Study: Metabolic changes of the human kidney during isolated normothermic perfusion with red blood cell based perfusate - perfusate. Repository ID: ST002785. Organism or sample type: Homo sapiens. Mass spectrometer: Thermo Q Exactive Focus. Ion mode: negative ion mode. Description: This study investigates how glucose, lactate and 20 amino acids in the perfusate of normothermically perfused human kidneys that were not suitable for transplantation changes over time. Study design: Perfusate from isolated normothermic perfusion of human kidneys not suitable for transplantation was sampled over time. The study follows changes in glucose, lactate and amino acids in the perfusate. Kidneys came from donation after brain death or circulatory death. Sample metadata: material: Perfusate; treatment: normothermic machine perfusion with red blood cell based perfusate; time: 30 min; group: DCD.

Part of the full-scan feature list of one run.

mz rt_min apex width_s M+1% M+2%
195.851 1.77 4.7e4 6 - -
220.873 1.80 7.1e4 6 - -
233.811 1.80 3.8e4 6 - -
278.148 1.80 3.3e4 3 - -
125.900 1.80 5.0e4 8 - -
156.945 1.80 3.5e4 15 - -
235.809 1.81 5.2e4 7 - -
192.078 1.81 3.5e4 18 - -
180.842 1.82 9.1e4 16 - -
178.844 1.82 8.7e4 16 - -
161.072 1.83 4.1e4 27 - -
333.131 1.83 3.5e4 17 - -
143.155 1.83 8.7e4 2 - -
131.061 1.84 4.1e4 16 - -
147.056 1.84 3.1e4 21 - -
215.138 1.85 4.6e4 20 - -
155.866 1.86 7.4e4 8 - -
143.153 1.86 1.6e5 7 - -
194.093 1.86 5.3e4 17 - -
153.868 1.87 1.1e5 8 - -
407.033 1.87 5.8e4 13 - -
208.921 1.88 6.8e4 10 - -
138.890 1.89 9.8e4 8 - -
208.790 1.89 4.7e4 10 - -
134.080 1.89 3.1e4 17 - -
210.088 1.90 1.3e5 14 - -
417.159 1.90 7.5e4 6 - -
435.085 1.90 3.6e4 6 - -
206.792 1.90 3.2e4 10 - -
141.924 1.90 3.3e4 15 - -
235.120 1.91 6.4e4 10 - -
159.049 1.91 4.3e4 4 - -
134.853 1.91 4.0e4 2 - -
433.087 1.91 3.9e4 5 - -
177.905 1.92 5.0e4 15 - -
256.994 1.93 7.3e4 10 - -
199.035 1.93 5.9e4 9 - -
411.119 1.93 5.5e4 10 - -
179.902 1.93 4.3e4 13 - -
216.854 1.93 2.8e5 13 - -
174.887 1.93 1.6e5 9 - -
99.972 1.93 3.6e4 3 - -
162.913 1.93 3.3e4 8 - -
212.002 1.93 3.1e4 2 - -
100.933 1.94 2.6e5 7 - -
124.984 1.94 1.2e5 10 - -
336.071 1.94 1.1e5 6 - -
338.067 1.94 4.3e4 8 - -
279.961 1.94 3.8e4 7 - -
201.983 1.94 3.4e4 7 - -
230.013 1.94 2.0e5 4 - -
217.854 1.94 6.5e4 13 - -
99.926 1.94 5.6e4 10 - -
232.979 1.94 4.0e4 4 - -
101.934 1.94 3.1e4 6 - -
255.091 1.95 1.8e5 7 - -
113.926 1.95 1.1e5 7 - -
201.906 1.95 7.7e4 11 - -
219.058 1.95 5.9e4 8 - -
287.082 1.95 3.2e4 5 - -
186.973 1.95 3.1e4 3 - -
116.972 1.96 2.3e5 10 - -
156.001 1.96 2.3e5 7 - -
131.944 1.96 2.1e5 7 - -
205.160 1.96 1.7e5 42 - -
128.950 1.96 9.6e4 8 - -
151.043 1.96 7.9e4 21 - -
118.969 1.96 7.4e4 9 - -
446.189 1.96 6.7e4 7 - -
152.939 1.96 5.4e4 7 - -
133.924 1.96 4.7e4 6 - -
76.970 1.96 4.3e4 7 - -
151.061 1.96 4.2e4 8 - -
270.088 1.96 3.9e4 9 - -
241.085 1.96 3.5e4 5 - -
278.073 1.96 3.3e4 6 - -
222.080 1.96 1.6e5 7 14 -
157.005 1.96 5.8e4 5 - -
253.111 1.96 5.4e4 5 - -
160.046 1.96 5.1e4 5 - -
280.070 1.96 4.5e4 9 - -
240.095 1.96 3.9e4 2 - -
210.931 1.96 3.9e4 12 - -
241.106 1.97 1.5e5 7 - -
430.194 1.97 1.3e5 5 15 -
128.035 1.97 1.0e5 38 - -
176.984 1.97 7.3e4 6 - -
340.203 1.97 7.0e4 6 - -
180.033 1.97 6.8e4 6 - -
241.092 1.97 3.3e4 6 - -
150.002 1.97 3.2e4 28 - -
207.012 1.97 5.7e4 5 - -
95.980 1.97 3.6e4 7 - -
325.199 1.97 3.5e4 4 - -
173.990 1.97 3.4e4 6 - -
156.005 1.98 9.7e4 6 - -
240.100 1.98 7.3e4 6 - -
217.034 1.98 5.5e4 5 - -
105.019 1.98 5.0e4 16 - -
223.020 1.98 3.4e4 4 - -
146.025 1.98 6.3e4 21 - -
231.921 1.98 4.1e4 7 - -
140.987 1.99 1.2e5 12 - -
120.035 1.99 1.0e5 7 - -
143.072 1.99 5.0e4 7 - -
136.991 1.99 4.5e4 6 - -
249.099 1.99 4.5e4 6 - -
353.342 1.99 3.6e4 4 - -
197.031 1.99 3.5e4 5 - -
329.248 1.99 3.4e4 2 - -
213.964 2.00 1.7e5 7 - -
171.012 2.00 1.0e5 3 - -
309.280 2.00 9.9e4 3 - -
307.264 2.00 8.7e4 3 - -
168.999 2.00 7.1e4 9 - -
381.373 2.00 6.2e4 3 - -
133.992 2.00 5.9e4 5 - -
90.019 2.00 5.2e4 6 - -
399.220 2.00 4.2e4 1 - -
192.034 2.00 3.7e4 4 - -
339.199 2.00 2.9e5 7 - -
265.148 2.00 2.8e5 7 17 -
297.153 2.00 1.9e5 6 19 -
158.049 2.00 1.5e5 7 - -
236.096 2.00 1.3e5 6 - -
367.358 2.00 1.3e5 4 28 -
343.266 2.00 1.2e5 2 - -
124.991 2.00 1.2e5 7 - -
339.208 2.00 1.1e5 2 - -
305.248 2.00 1.1e5 3 - -
363.251 2.00 8.2e4 2 - -
339.326 2.00 7.1e4 3 - -
199.064 2.00 6.7e4 7 - -
197.038 2.00 5.9e4 10 - -
395.389 2.00 5.9e4 5 - -
176.884 2.00 5.5e4 8 - -
131.957 2.00 5.5e4 7 - -
258.991 2.00 3.7e4 8 - -
221.971 2.00 3.4e4 9 - -
345.281 2.01 2.9e5 2 22 -
375.220 2.01 2.4e5 2 25 -
311.295 2.01 2.3e5 3 32 -
327.233 2.01 2.2e5 2 23 -
341.222 2.01 1.5e5 2 - -
365.267 2.01 1.4e5 2 - -
301.217 2.01 1.3e5 2 - -
341.269 2.01 8.5e4 3 - -
297.280 2.01 8.1e4 3 - -
309.174 2.01 7.4e4 7 - -
363.209 2.01 5.8e4 1 - -
567.535 2.01 5.1e4 1 - -
343.219 2.01 4.4e4 2 - -
123.022 2.01 3.9e4 9 - -
267.233 2.01 2.9e5 3 16 -
343.285 2.01 2.2e5 2 - -
539.505 2.01 1.5e5 2 - -
349.205 2.01 1.3e5 2 - -
427.379 2.01 9.4e4 3 - -
542.318 2.01 9.1e4 2 - -
570.350 2.01 7.6e4 2 - -
329.269 2.01 7.6e4 3 - -
110.976 2.01 7.2e4 7 - -
425.363 2.01 6.7e4 5 - -
225.070 2.01 6.1e4 3 - -
341.250 2.01 5.8e4 2 - -
137.024 2.01 5.6e4 3 - -
185.049 2.01 5.5e4 5 - -
136.028 2.01 4.9e4 8 - -
280.937 2.01 4.7e4 9 - -
212.839 2.01 4.0e4 9 - -
357.937 2.01 4.0e4 1 - -
88.004 2.01 3.8e4 7 - -
313.191 2.02 2.9e5 2 - -
337.236 2.02 2.3e5 2 20 -
225.007 2.02 2.1e5 3 - -
217.061 2.02 2.0e5 7 - -
399.348 2.02 2.0e5 2 - -
511.474 2.02 2.0e5 2 35 -
349.352 2.02 1.6e5 2 - -
239.201 2.02 1.6e5 2 - -
301.238 2.02 1.4e5 4 - -
510.611 2.02 1.4e5 2 - -
336.374 2.02 1.3e5 2 - -
404.014 2.02 1.1e5 8 - -
280.992 2.02 1.1e5 2 - -
192.990 2.02 1.0e5 5 - -
329.922 2.02 1.0e5 8 - -
289.194 2.02 9.2e4 2 - -
365.236 2.02 9.0e4 2 - -
344.286 2.02 8.8e4 3 - -
315.041 2.02 8.7e4 7 - -
215.033 2.02 8.6e4 9 - -
224.077 2.02 8.1e4 6 - -
315.189 2.02 7.8e4 1 - -
337.205 2.02 7.7e4 2 - -
179.057 2.02 7.7e4 4 - -
152.002 2.02 7.6e4 3 - -
378.312 2.02 5.3e4 2 - -
302.066 2.02 5.3e4 3 - -
365.209 2.02 5.2e4 2 - -
421.329 2.02 5.0e4 2 - -
295.264 2.02 4.8e4 3 - -
204.976 2.02 4.8e4 7 - -
381.015 2.02 4.6e4 4 - -
251.202 2.02 3.8e4 2 - -
211.134 2.02 3.7e4 4 - -
279.960 2.02 3.5e4 1 - -
187.028 2.02 3.5e4 2 - -
285.134 2.02 3.4e4 2 - -
171.066 2.02 3.4e4 3 - -
278.995 2.02 2.5e5 3 - -
213.186 2.02 2.0e5 3 - -
327.253 2.02 1.6e5 3 - -
398.486 2.02 1.4e5 4 - -
187.097 2.02 1.0e5 4 - -
312.330 2.02 9.5e4 1 - -
197.060 2.02 9.1e4 5 - -
250.112 2.02 8.4e4 2 - -
323.189 2.02 8.4e4 1 - -
326.048 2.02 7.6e4 10 - -
210.842 2.02 7.5e4 20 - -
289.341 2.02 7.1e4 1 - -
214.047 2.02 6.5e4 2 - -
251.352 2.02 6.4e4 2 - -
313.238 2.02 5.6e4 5 - -
397.332 2.02 5.6e4 3 - -
233.918 2.02 5.3e4 15 - -
92.025 2.02 5.1e4 7 - -
196.082 2.02 4.1e4 9 - -
225.186 2.03 2.3e5 3 - -
229.058 2.03 1.8e5 4 - -
313.386 2.03 1.6e5 2 - -
272.063 2.03 1.2e5 8 - -
243.992 2.03 1.1e5 2 - -
108.902 2.03 1.1e5 9 - -
110.899 2.03 7.9e4 7 - -
154.881 2.03 7.9e4 9 - -
300.376 2.03 6.8e4 2 - -
437.972 2.03 6.8e4 8 - -
238.343 2.03 5.6e4 2 - -
173.082 2.03 5.4e4 3 - -
263.023 2.03 5.3e4 3 - -
173.005 2.03 4.0e4 7 - -
382.010 2.03 2.8e5 5 - -
150.886 2.03 2.5e5 10 - -
152.883 2.03 2.1e5 19 - -
185.154 2.03 1.5e5 3 - -
145.050 2.03 1.1e5 3 - -
97.965 2.03 9.6e4 11 - -
163.896 2.03 7.6e4 5 - -
439.969 2.03 7.1e4 7 - -
208.845 2.03 7.0e4 10 - -
254.997 2.03 7.0e4 13 - -
248.080 2.03 6.8e4 2 - -
224.007 2.03 5.1e4 4 - -
384.007 2.03 5.0e4 5 - -
167.071 2.03 3.8e4 2 - -
235.915 2.03 3.6e4 2 - -
297.243 2.04 2.5e5 3 25 -
121.944 2.04 2.0e5 16 - -
183.139 2.04 8.7e4 2 - -
165.894 2.04 7.7e4 4 - -
243.009 2.04 7.1e4 6 - -
299.223 2.04 4.9e4 3 - -
161.072 2.04 4.5e4 2 - -
89.970 2.04 4.3e4 2 - -
198.934 2.04 4.2e4 2 - -
149.108 2.05 2.6e5 335 - -
241.012 2.05 2.3e5 5 - -
155.108 2.05 1.1e5 4 - -
197.154 2.05 7.8e4 3 - -
183.097 2.05 5.5e4 13 - -
295.228 2.05 5.2e4 4 - -
311.222 2.05 2.4e5 3 19 -
299.259 2.05 1.3e5 3 - -
159.076 2.05 9.5e4 41 - -
175.124 2.05 9.4e4 29 - -
235.120 2.05 6.8e4 15 - -
180.842 2.05 6.2e4 3 - -
217.144 2.05 5.6e4 2 - -
227.130 2.05 4.7e4 2 - -
231.160 2.05 4.5e4 3 - -
178.815 2.05 4.5e4 5 - -
347.199 2.05 4.5e4 2 - -
207.139 2.05 4.2e4 4 - -
329.152 2.06 2.7e5 3 - -
271.228 2.06 1.5e5 3 - -
223.098 2.06 1.4e5 3 - -
269.212 2.06 1.0e5 4 - -
213.149 2.06 9.7e4 3 - -
331.149 2.06 8.0e4 3 - -
178.844 2.06 5.7e4 4 - -
126.905 2.06 5.3e4 5 - -
270.798 2.06 5.1e4 18 - -
258.921 2.06 5.1e4 8 - -
236.105 2.06 4.7e4 3 - -
433.087 2.06 1.0e5 3 - -
266.187 2.06 9.2e4 10 - -
241.084 2.06 7.1e4 2 - -
130.095 2.06 6.9e4 9 - -
575.467 2.06 5.6e4 4 - -
449.363 2.06 5.1e4 7 - -
495.405 2.06 4.5e4 4 - -
434.893 2.06 4.1e4 7 - -
309.204 2.07 2.7e5 2 - -
248.973 2.07 2.7e5 25 - -
211.095 2.07 1.0e5 3 - -
194.093 2.07 7.6e4 7 - -
116.010 2.07 6.7e4 17 - -
171.832 2.07 6.7e4 9 - -
356.170 2.07 6.4e4 4 - -
285.207 2.07 5.8e4 3 - -
241.181 2.07 5.5e4 4 - -
325.200 2.07 4.9e4 3 - -
191.107 2.07 4.3e4 33 - -
85.029 2.07 4.0e4 10 - -
137.072 2.07 3.9e4 1 - -
71.013 2.07 3.4e4 2 - -
631.469 2.07 3.3e4 3 - -
189.113 2.07 1.8e5 4 - -
169.834 2.07 1.2e5 13 - -
435.084 2.07 8.8e4 5 - -
305.198 2.07 8.8e4 4 - -
167.836 2.07 8.2e4 7 - -
164.091 2.07 7.5e4 5 - -
180.078 2.07 6.8e4 5 - -
596.497 2.07 6.8e4 6 - -
257.176 2.07 6.8e4 4 - -
243.196 2.07 6.2e4 3 - -
74.033 2.07 5.7e4 28 - -
141.868 2.07 5.6e4 3 - -
228.963 2.07 4.6e4 18 - -
577.483 2.07 4.6e4 3 - -
196.910 2.07 4.6e4 13 - -
467.375 2.07 3.9e4 4 - -
244.156 2.07 3.7e4 4 - -
185.118 2.08 2.5e5 25 - -
189.140 2.08 1.3e5 36 - -
138.875 2.08 1.2e5 7 - -
153.868 2.08 1.0e5 5 - -
125.097 2.08 7.5e4 3 - -
140.873 2.08 6.2e4 9 - -
163.008 2.08 5.4e4 3 - -
319.212 2.08 5.3e4 5 - -
206.792 2.08 3.6e4 4 - -
136.899 2.08 8.3e4 5 - -
135.093 2.08 7.5e4 40 - -
144.364 2.08 6.8e4 3 - -
155.866 2.08 6.6e4 5 - -
144.156 2.08 6.4e4 2 - -
134.853 2.08 3.6e4 11 - -
113.097 2.09 1.3e5 30 - -
266.804 2.09 3.7e4 23 - -
595.493 2.09 1.4e5 7 - -
221.082 2.09 1.3e5 6 - -
196.903 2.09 1.0e5 20 - -
593.478 2.09 8.5e4 8 - -
167.108 2.09 8.1e4 6 - -
329.233 2.09 6.8e4 25 - -
130.944 2.10 2.1e5 13 - -
192.911 2.10 1.3e5 23 - -
140.009 2.10 4.9e4 3 - -
333.131 2.10 4.8e4 10 - -
447.348 2.10 4.3e4 5 - -
445.332 2.10 4.3e4 5 - -
317.890 2.10 3.3e4 15 - -
246.117 2.11 1.1e5 6 - -
136.878 2.11 9.0e4 8 - -
268.801 2.11 7.6e4 18 - -
127.001 2.11 5.7e4 12 - -
125.900 2.11 3.8e4 5 - -
154.881 2.12 5.9e4 11 - -
169.087 2.12 4.6e4 5 - -
125.900 2.12 3.2e4 6 - -
244.138 2.12 3.1e4 5 - -
183.102 2.13 3.1e4 38 - -
539.431 2.13 3.6e4 7 - -
215.165 2.14 1.0e5 10 - -
176.058 2.14 3.5e4 6 - -
212.839 2.15 4.7e4 9 - -
142.020 2.16 9.2e4 37 - -
201.113 2.16 7.4e4 14 - -
259.028 2.16 6.2e4 20 - -
141.923 2.16 4.0e4 15 - -
159.048 2.17 7.3e4 14 - -
143.063 2.17 8.5e4 4 - -
143.154 2.17 7.5e4 7 - -
420.157 2.17 6.4e4 18 - -
167.837 2.17 5.9e4 10 - -
346.169 2.17 4.2e4 8 - -
151.043 2.17 3.8e4 20 - -
127.076 2.19 3.8e4 24 - -
125.900 2.20 3.2e4 4 - -
201.983 2.21 3.7e4 28 - -
396.113 2.23 5.9e4 20 - -
316.890 2.24 1.1e5 45 - -
159.155 2.24 7.1e4 9 - -
183.934 2.24 3.8e4 22 - -
223.111 2.28 6.5e4 13 - -
136.028 2.28 5.9e4 9 - -
